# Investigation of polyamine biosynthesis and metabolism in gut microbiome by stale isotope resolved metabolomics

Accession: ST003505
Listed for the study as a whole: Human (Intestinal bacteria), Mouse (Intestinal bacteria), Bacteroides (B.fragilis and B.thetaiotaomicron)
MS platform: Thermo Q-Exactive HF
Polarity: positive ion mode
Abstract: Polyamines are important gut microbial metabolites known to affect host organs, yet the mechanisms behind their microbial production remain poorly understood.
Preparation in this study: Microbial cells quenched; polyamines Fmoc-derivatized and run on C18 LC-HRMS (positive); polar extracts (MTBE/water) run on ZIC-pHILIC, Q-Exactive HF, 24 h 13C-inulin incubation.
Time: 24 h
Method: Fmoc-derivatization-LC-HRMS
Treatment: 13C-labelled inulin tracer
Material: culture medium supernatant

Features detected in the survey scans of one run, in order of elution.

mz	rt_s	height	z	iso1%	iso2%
101.0964	1004	1.3e6	-	-	-
120.0237	1004	1.3e6	-	-	-
118.0652	1004	9.8e5	-	-	-
234.9998	1004	5.7e5	-	-	-
113.9638	1005	1.1e6	-	-	-
88.1125	1005	2.7e6	-	-	-
130.1195	1005	9.8e5	-	-	-
89.0602	1006	2.5e6	-	-	-
140.9510	1006	9.9e5	-	-	-
87.0445	1006	6.2e5	-	-	-
81.0704	1006	2.0e6	-	-	-
130.1989	1007	1.0e6	1	9	-
130.1542	1007	2.8e6	-	-	-
116.0528	1008	1.8e6	-	-	-
101.0964	1008	1.5e6	-	-	-
80.0500	1008	1.4e6	-	-	-
95.0859	1008	5.1e5	-	-	-
99.5126	1008	2.6e6	-	-	-
153.1272	1009	2.8e6	-	-	-
143.1066	1009	5.3e5	-	-	-
88.1125	1009	2.7e6	-	-	-
199.1803	1009	4.8e5	-	-	-
102.0916	1009	7.3e5	-	-	-
81.0704	1010	2.1e6	-	-	-
130.1640	1010	2.3e6	-	-	-
130.1183	1010	8.5e5	-	-	-
179.0853	1010	2.3e6	1	13	-
99.5126	1010	2.0e6	-	-	-
136.0214	1010	1.9e6	-	-	-
95.0859	1011	5.7e5	-	-	-
295.2871	1011	8.0e5	-	-	-
118.0863	1012	1.0e6	-	-	-
104.0497	1012	2.9e6	1	12	-
89.0602	1012	2.6e6	-	-	-
81.0704	1012	2.1e6	-	-	-
136.0214	1013	1.7e6	-	-	-
143.0394	1013	2.1e6	-	-	-
91.0394	1013	1.6e6	1	4	-
118.0652	1013	8.1e5	-	-	-
88.1126	1014	2.4e6	-	-	-
